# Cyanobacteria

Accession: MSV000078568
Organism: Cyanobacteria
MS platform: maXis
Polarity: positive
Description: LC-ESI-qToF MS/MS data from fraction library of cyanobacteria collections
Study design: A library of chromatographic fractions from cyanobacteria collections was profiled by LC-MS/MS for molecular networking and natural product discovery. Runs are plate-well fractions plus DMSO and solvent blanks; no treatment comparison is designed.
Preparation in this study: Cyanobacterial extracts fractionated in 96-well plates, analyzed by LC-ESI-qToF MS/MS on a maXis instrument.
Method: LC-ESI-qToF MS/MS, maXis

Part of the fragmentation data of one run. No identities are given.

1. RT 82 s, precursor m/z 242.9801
127.086 6
134.984 7
147.947 6
162.973 100
164.972 9
166.947 6
166.970 6
167.065 6
173.054 8
180.983 26
182.984 5
187.024 6
198.991 6
199.099 9
201.972 6
201.995 8
203.051 6
212.942 6
214.921 5
219.006 8
222.990 6
240.985 7
241.105 47
242.981 8

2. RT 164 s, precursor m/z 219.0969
106.999 7
115.075 6
116.005 8
119.083 6
123.026 7
127.005 6
131.040 6
134.955 11
139.969 8
140.052 7
144.073 7
146.092 6
147.070 7
149.060 7
151.075 7
157.044 11
159.003 10
159.126 6
163.086 7
163.106 7
170.062 7
171.060 6
175.054 12
175.072 7
177.087 6
179.052 6
180.030 6
183.008 6
193.009 6
195.057 8
196.134 6
198.022 6
199.099 11
201.077 6
207.052 7
219.099 100

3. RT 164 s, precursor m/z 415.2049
103.056 5
133.070 5
133.104 7
141.057 5
170.000 5
173.091 6
174.050 6
185.114 11
206.814 7
209.115 5
219.099 100
221.122 5
222.111 5
237.110 12
249.105 5
251.071 6
253.108 7
254.154 5
260.092 4
266.039 4
282.145 4
293.879 5
294.117 4
296.062 4
313.093 5
325.059 5
335.147 5
337.150 5
340.083 5
346.138 5
361.134 7
383.109 5
385.164 5
407.996 5
413.282 4
415.205 10

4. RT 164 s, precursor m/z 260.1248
97.068 6
119.096 6
122.940 5
123.123 5
136.958 6
138.964 6
142.053 6
142.150 5
153.036 5
173.083 6
179.963 5
181.087 7
181.126 4
181.987 6
183.101 15
185.115 48
185.962 7
190.093 5
193.050 6
195.026 6
197.976 5
198.970 5
200.068 5
203.012 7
205.067 5
217.064 6
219.099 100
220.101 17
220.933 5
226.100 5
237.110 23
237.943 5
239.025 5
242.216 5
244.102 5
258.100 5

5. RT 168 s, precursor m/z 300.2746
101.000 5
133.065 5
134.118 6
140.142 10
145.093 5
162.976 5
170.039 5
171.031 5
180.982 5
192.111 5
198.111 5
202.966 5
202.994 5
203.017 8
204.048 6
209.118 6
212.060 5
219.099 18
220.104 18
221.114 11
223.098 6
235.176 5
237.118 6
240.050 5
245.117 7
257.105 6
263.734 9
264.232 6
265.076 5
268.097 7
274.043 5
280.063 5
283.092 6
287.191 5
298.248 6
300.278 100

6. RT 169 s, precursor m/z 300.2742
99.128 23
139.034 26
149.135 20
150.093 19
158.930 25
160.088 20
162.973 20
163.113 19
165.068 26
167.155 20
168.065 27
168.992 21
169.054 20
170.062 23
171.125 23
185.011 23
188.076 20
207.074 25
208.034 20
212.991 20
219.098 29
220.101 100
225.115 27
229.059 23
232.102 25
235.169 38
237.146 24
239.035 20
239.138 20
263.184 26
267.166 33
269.141 20
270.124 20
298.137 19
298.178 20
298.240 20

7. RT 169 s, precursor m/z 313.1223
91.058 8
127.124 9
131.073 7
135.097 7
145.102 8
147.082 8
149.060 7
153.050 8
155.006 9
171.036 10
180.100 7
187.076 9
189.093 7
195.109 8
199.051 7
205.081 8
206.048 7
209.038 9
209.076 7
213.075 9
214.073 8
219.079 8
223.073 7
226.046 9
226.983 7
227.112 10
241.099 7
243.087 8
246.052 10
247.099 8
251.125 11
257.055 10
272.983 7
280.147 8
311.145 21
313.126 100

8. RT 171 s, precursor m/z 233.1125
98.973 26
99.080 30
103.052 34
105.039 29
108.999 30
109.030 27
113.064 29
115.006 26
115.078 28
124.078 26
125.058 30
127.071 24
128.064 30
129.023 26
134.061 30
135.083 27
147.082 30
149.038 32
150.065 37
151.002 26
167.071 33
171.065 36
171.117 29
171.141 25
174.920 26
175.053 37
182.041 35
190.081 35
193.036 31
195.121 31
200.204 26
211.027 30
212.997 30
214.061 25
215.137 32
233.115 100

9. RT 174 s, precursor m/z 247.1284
99.104 44
109.028 46
111.045 74
128.984 54
132.039 53
138.053 50
141.059 42
143.006 40
144.059 46
153.065 50
153.891 47
159.030 41
162.979 47
167.099 42
169.018 65
169.984 47
171.052 41
172.168 52
177.047 46
178.142 45
186.052 41
193.087 58
199.093 46
203.145 48
204.066 54
204.113 42
205.131 41
207.092 58
210.080 42
211.050 62
221.099 52
229.069 48
229.997 46
231.142 48
233.070 43
247.129 100

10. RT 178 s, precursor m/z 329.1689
115.077 6
134.986 5
145.102 5
158.053 7
171.870 5
181.086 6
185.016 5
191.070 5
194.080 7
197.066 5
202.097 5
203.104 7
205.052 5
209.126 5
213.072 15
220.138 6
221.022 5
223.094 8
224.019 5
243.022 6
249.104 5
253.137 5
254.031 5
263.210 5
275.128 5
277.128 6
280.133 5
286.230 6
288.132 6
299.161 5
302.274 5
313.124 5
325.371 5
326.161 5
327.144 46
329.173 100

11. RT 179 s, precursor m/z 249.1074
97.966 7
99.080 8
100.083 7
105.033 10
109.102 8
129.095 9
130.037 7
130.078 8
135.081 9
136.052 9
145.064 9
149.098 16
151.039 8
159.033 7
162.971 8
165.022 10
168.083 8
169.015 9
171.038 8
184.049 8
185.088 9
185.135 8
189.072 9
193.119 8
201.009 8
206.042 7
212.072 9
216.153 7
219.136 8
231.051 9
231.109 9
231.142 7
232.102 8
241.028 9
247.131 29
249.109 100

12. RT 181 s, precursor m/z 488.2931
100.025 2
156.093 2
193.081 2
199.121 2
205.121 3
209.136 2
210.773 2
217.085 2
229.165 3
250.970 2
255.120 2
256.128 3
265.141 2
278.966 3
287.161 2
312.136 2
321.178 2
330.672 3
335.082 2
347.168 3
373.050 2
384.192 2
395.257 2
401.177 2
413.269 10
414.269 9
422.245 2
431.278 2
434.969 3
466.356 2
470.286 11
471.295 6
473.225 2
485.234 6
486.244 7
488.299 100

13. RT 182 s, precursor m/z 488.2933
133.102 4
137.059 3
161.092 5
161.130 3
188.085 3
198.998 3
199.030 3
231.137 3
239.108 4
247.168 3
248.223 4
249.120 3
249.180 4
287.110 4
288.031 3
293.173 3
309.676 4
327.128 3
330.158 3
335.173 3
363.163 3
368.056 4
388.149 3
399.139 3
412.288 3
413.181 5
413.262 21
433.257 4
450.221 3
470.288 8
470.334 3
471.289 3
485.244 5
485.369 3
486.235 6
488.300 100

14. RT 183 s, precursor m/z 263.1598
99.080 3
115.913 2
126.119 2
129.089 6
132.999 2
133.054 3
137.094 2
141.085 3
151.075 4
155.041 3
160.958 2
167.065 3
167.143 3
171.065 4
171.120 3
175.078 2
177.092 3
180.065 4
182.054 2
185.113 6
197.127 3
197.972 2
199.095 3
201.040 2
209.009 3
212.005 3
217.082 3
219.103 2
223.032 3
223.075 3
223.127 4
245.154 3
254.085 2
261.111 7
261.136 11
263.162 100

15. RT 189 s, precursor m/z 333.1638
92.065 6
113.965 7
113.997 7
116.033 6
117.068 8
135.113 6
141.070 6
143.013 6
145.074 6
145.100 6
169.089 8
181.086 6
193.123 7
198.992 6
204.190 7
209.078 6
235.093 7
240.090 6
242.966 7
253.142 10
253.169 6
255.123 7
255.158 14
255.739 6
257.001 8
257.979 11
259.053 7
271.165 7
286.129 6
287.197 8
294.766 7
297.227 6
298.196 7
301.094 6
331.190 18
333.166 100

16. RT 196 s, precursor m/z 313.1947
121.102 5
135.115 4
136.008 4
147.115 5
153.092 4
158.155 7
160.053 5
173.140 4
177.103 4
179.052 5
183.107 4
187.116 5
189.046 4
195.101 5
196.094 6
197.071 6
206.986 5
208.184 5
209.052 8
209.081 5
213.009 5
217.036 5
222.221 5
223.059 5
228.876 5
237.149 7
238.155 4
245.114 4
261.181 5
269.064 5
276.056 4
276.145 4
279.122 4
301.904 4
311.164 22
313.198 100

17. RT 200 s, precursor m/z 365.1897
130.080 3
163.074 3
175.072 3
178.092 3
186.117 3
187.073 3
193.084 6
201.984 3
207.137 3
209.187 3
210.978 3
222.088 3
230.085 3
231.145 3
235.094 4
236.096 3
237.115 3
249.042 3
250.110 3
250.753 3
255.174 3
256.096 3
265.079 3
267.092 3
284.184 3
287.129 3
294.957 3
309.193 3
319.255 3
333.164 4
333.209 3
334.172 3
344.896 3
363.180 5
363.212 12
365.194 100

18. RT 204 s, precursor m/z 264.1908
99.079 4
100.083 4
106.074 4
111.043 4
115.096 4
121.848 4
127.044 6
127.113 5
131.957 5
134.975 4
135.081 4
138.032 4
138.991 5
143.049 4
147.060 4
158.942 3
162.975 8
167.073 5
171.034 4
177.045 4
180.948 4
185.116 11
203.139 3
203.176 4
204.147 4
209.976 4
219.000 4
221.140 4
226.097 6
230.193 5
235.030 5
237.155 4
243.019 3
262.137 5
262.214 4
264.194 100

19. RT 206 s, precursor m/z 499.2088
109.101 6
123.042 6
140.082 6
159.171 6
162.974 7
189.131 6
193.086 6
193.122 6
226.208 7
229.120 7
250.180 7
253.140 7
253.929 6
265.102 11
266.120 6
269.128 7
271.151 19
281.095 10
285.144 7
300.154 7
310.125 6
325.177 8
349.009 6
351.142 6
355.113 7
359.231 6
383.214 8
385.146 7
403.891 7
416.220 6
443.161 6
471.202 7
485.260 6
495.198 7
497.215 8
499.215 100

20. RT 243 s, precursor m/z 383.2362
69.904 4
134.160 4
135.021 4
137.061 4
149.062 4
156.040 13
169.050 5
188.033 8
212.086 3
230.894 4
231.130 4
233.115 7
240.136 8
241.109 4
247.086 4
253.116 4
255.125 5
256.131 3
257.137 4
265.028 4
265.160 5
270.134 4
272.123 4
281.137 15
282.136 14
283.143 3
288.146 4
303.059 4
317.225 4
320.113 4
324.094 4
341.016 4
365.226 8
366.232 4
381.264 12
383.239 100

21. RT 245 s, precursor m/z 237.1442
57.017 7
58.971 9
108.056 9
122.074 8
123.081 9
128.145 7
133.068 7
137.057 27
138.083 7
139.036 8
139.073 7
140.047 9
151.097 7
152.080 8
152.947 9
157.009 9
157.094 7
161.795 10
163.123 8
167.041 9
169.013 9
172.032 7
172.978 7
175.115 9
194.102 11
194.123 10
205.132 13
206.051 10
211.958 5
214.067 9
218.971 8
220.047 8
235.138 9
235.204 10
237.145 100

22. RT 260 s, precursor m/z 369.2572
51.967 2
108.054 2
113.021 8
121.061 2
162.096 2
180.110 2
183.162 2
219.139 2
221.149 2
225.145 2
226.166 2
240.177 2
253.090 2
253.175 4
254.183 9
254.224 3
255.158 3
265.175 3
267.155 4
268.120 2
269.171 5
271.188 2
277.214 4
286.806 2
288.930 2
289.187 3
291.129 2
295.189 42
296.191 12
297.193 2
305.061 2
309.206 4
323.221 3
331.196 2
351.250 11
369.262 100

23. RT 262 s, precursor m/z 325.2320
53.019 2
135.118 2
153.122 3
164.057 3
173.877 3
183.100 2
184.976 3
191.103 2
195.986 3
197.122 2
204.901 3
209.112 2
219.204 2
222.005 3
238.060 3
245.104 2
259.197 2
277.141 2
277.217 4
281.077 3
286.122 2
291.078 2
291.153 3
292.169 3
322.129 2
322.828 3
323.103 5
323.181 15
325.235 100

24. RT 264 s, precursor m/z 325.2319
101.059 4
119.086 5
123.119 4
149.133 3
151.151 7
153.088 3
157.099 4
168.798 3
170.953 4
183.138 4
188.918 3
197.016 4
213.076 4
222.082 5
225.084 4
239.065 4
240.995 4
243.078 3
245.083 4
247.165 3
254.132 4
267.271 3
270.092 3
277.105 4
277.181 4
277.217 3
279.112 4
279.738 4
286.049 3
291.163 5
292.169 3
300.906 3
303.295 3
323.093 8
323.181 68
325.236 100

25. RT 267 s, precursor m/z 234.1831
49.023 18
95.087 11
95.950 8
97.990 11
105.034 20
122.061 15
149.128 10
155.033 10
156.153 12
161.059 12
162.096 12
177.074 12
178.124 17
194.088 10
195.944 11
203.119 10
213.920 8
231.926 8
234.185 100

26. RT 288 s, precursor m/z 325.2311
49.909 76
96.876 59
108.067 59
116.954 65
121.107 83
139.074 65
149.094 75
153.056 70
155.110 65
158.905 75
161.100 60
202.109 70
234.930 100
250.262 59
261.040 78
263.908 73
270.030 84
272.163 97
285.279 84
289.221 67
291.194 57
292.196 78
314.686 92
323.182 46
323.293 75

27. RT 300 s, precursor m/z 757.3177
127.035 8
169.041 6
195.066 9
207.112 9
224.097 7
249.076 8
281.099 18
294.209 6
299.113 13
309.126 15
310.135 7
367.141 13
370.870 6
385.153 12
395.174 19
412.865 6
441.479 7
453.248 6
454.164 6
470.191 6
471.181 23
481.195 12
482.221 9
495.105 7
557.798 8
558.212 12
567.235 10
567.293 8
620.277 7
643.271 9
644.244 9
653.327 7
664.092 7
707.442 6
754.003 6
757.323 100

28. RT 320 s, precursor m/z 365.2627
135.049 5
171.075 5
176.077 5
183.075 8
211.093 8
221.119 10
226.944 5
231.911 5
238.078 5
245.930 6
251.125 10
255.132 6
265.099 7
266.107 5
274.824 5
291.203 5
294.913 6
303.156 5
317.172 5
321.135 5
327.200 5
330.067 6
344.751 6
345.010 5
345.208 5
353.151 5
363.214 12
363.255 10
365.265 100

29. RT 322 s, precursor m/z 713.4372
171.068 19
220.933 8
223.097 7
241.102 7
247.124 7
251.131 8
275.078 9
288.933 10
295.149 9
301.175 13
306.993 8
326.175 9
330.878 7
363.156 10
366.264 10
372.136 8
372.174 8
373.200 7
397.086 7
402.844 8
407.177 12
408.820 7
440.117 8
482.944 10
484.804 7
511.023 8
521.625 9
560.334 8
574.281 13
581.105 10
606.069 9
624.352 11
654.269 8
709.492 11
710.891 8
713.441 100

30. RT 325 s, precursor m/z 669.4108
160.020 6
171.114 5
191.070 4
195.101 4
200.133 5
201.114 4
230.118 4
243.118 4
246.146 4
276.165 5
285.168 4
295.128 4
309.169 4
313.155 6
325.123 4
345.661 5
381.211 5
396.167 4
398.229 5
413.254 4
441.236 6
473.130 5
478.116 6
480.860 4
496.807 4
513.035 4
542.812 4
543.280 4
556.207 7
577.155 4
586.003 4
597.333 3
610.269 5
649.453 4
662.555 5
669.416 100

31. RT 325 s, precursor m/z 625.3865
169.103 5
196.033 7
199.090 7
248.135 5
261.116 5
279.179 4
279.205 8
280.134 5
291.204 5
295.169 5
301.171 5
309.214 5
313.230 4
327.139 5
371.160 12
372.197 4
375.147 5
409.191 4
413.173 5
465.196 5
471.063 4
482.096 4
496.310 5
511.117 5
525.171 4
544.342 4
551.309 5
583.265 4
586.255 5
586.793 4
611.769 4
623.040 4
623.175 8
623.289 3
623.341 8
625.394 100

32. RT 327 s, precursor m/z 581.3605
127.021 3
135.003 3
138.100 3
139.147 3
165.086 3
231.018 3
248.803 4
255.151 3
261.197 3
279.190 3
281.137 3
287.147 2
301.173 5
303.120 3
310.062 3
311.159 6
314.167 3
319.085 3
331.168 5
335.151 3
342.148 2
367.137 3
368.969 3
420.171 3
440.232 3
460.962 3
480.577 3
484.673 3
499.302 3
532.818 3
553.681 3
555.227 3
564.383 3
579.292 3
579.364 4
581.366 100

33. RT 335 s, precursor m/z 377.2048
92.932 8
107.084 6
107.965 5
112.074 5
113.064 5
121.067 6
140.986 5
158.925 6
159.116 5
166.110 5
179.105 5
180.083 5
197.074 5
211.148 7
217.067 6
223.085 5
242.882 5
256.867 5
264.901 5
279.192 5
283.109 6
306.728 6
313.177 5
345.694 6
357.299 7
358.884 5
363.289 5
375.251 5
377.207 100

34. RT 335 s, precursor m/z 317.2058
117.152 6
140.910 6
143.006 7
151.112 7
157.901 7
158.071 5
176.886 6
201.120 6
243.208 6
255.237 6
256.077 6
273.056 7
279.232 5
280.115 11
280.150 7
300.178 6
305.162 6
315.188 5
315.235 6
317.207 100

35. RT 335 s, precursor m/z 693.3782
134.100 6
147.079 6
169.101 8
191.120 7
213.145 7
231.139 8
259.156 7
270.972 7
277.141 6
292.152 6
301.168 6
307.178 6
309.158 10
339.251 6
353.193 9
354.207 7
356.283 7
361.234 28
363.234 7
377.065 6
381.145 6
383.837 6
398.889 6
405.256 7
409.303 8
430.383 7
439.024 6
465.179 6
550.281 8
551.179 6
566.327 8
590.738 6
649.367 6
650.365 9
686.787 8
693.384 100

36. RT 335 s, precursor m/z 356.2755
95.087 6
121.066 17
122.071 6
133.084 5
137.054 6
143.070 4
149.135 6
165.089 10
177.124 5
207.112 7
210.126 7
210.998 7
220.924 4
224.923 5
227.129 100
228.132 6
231.094 5
233.188 4
242.067 5
243.149 5
254.082 5
259.095 7
272.954 5
277.211 4
279.207 4
279.249 4
288.166 4
288.919 11
293.132 6
294.158 4
305.141 7
309.169 5
311.149 4
313.216 5
319.266 6
354.375 4

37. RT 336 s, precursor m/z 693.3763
135.079 4
135.116 4
142.075 6
157.097 4
221.152 4
227.133 4
229.195 4
233.185 4
258.151 5
269.164 5
299.241 4
301.983 4
317.222 5
335.191 5
353.189 4
361.234 46
362.241 4
368.159 5
394.115 5
395.209 4
404.215 4
409.231 4
415.319 5
436.245 5
468.222 4
494.262 9
550.281 6
573.237 4
586.899 5
594.307 4
619.396 4
633.774 5
649.357 6
650.360 6
666.391 4
693.384 100

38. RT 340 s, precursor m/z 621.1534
149.023 15
150.029 6
171.081 7
175.043 8
193.052 22
194.054 9
219.070 12
223.142 8
234.207 6
237.074 7
240.143 8
265.041 8
276.086 8
305.142 7
342.068 7
344.235 6
353.174 7
357.243 9
358.888 6
360.171 7
361.237 14
384.149 6
414.112 6
467.852 7
486.852 6
497.282 7
502.072 7
523.895 7
526.051 9
570.098 8
573.200 7
577.138 21
578.134 10
583.867 6
611.135 8
621.160 100

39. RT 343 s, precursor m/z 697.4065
94.011 3
134.098 3
160.036 3
161.137 5
210.155 4
220.100 4
223.139 4
226.952 4
228.912 4
265.222 4
276.165 4
288.158 5
288.920 7
297.169 4
315.198 4
316.754 4
319.168 4
329.176 4
339.083 5
359.212 4
361.229 6
362.234 4
471.276 4
499.289 3
501.302 4
503.299 3
543.253 4
552.123 4
562.390 4
598.347 16
618.822 4
643.171 4
681.412 4
693.388 7
694.378 4
697.414 100

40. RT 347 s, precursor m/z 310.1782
91.058 61
112.119 66
123.114 77
137.059 55
149.091 75
152.050 63
166.059 63
173.057 95
179.142 64
183.116 80
190.098 61
209.098 70
235.134 100
236.176 72
242.108 59
260.134 61
264.144 56
267.121 72
269.138 63
270.992 58
272.175 70
277.214 69
280.134 63
284.181 72
288.078 58
308.197 63
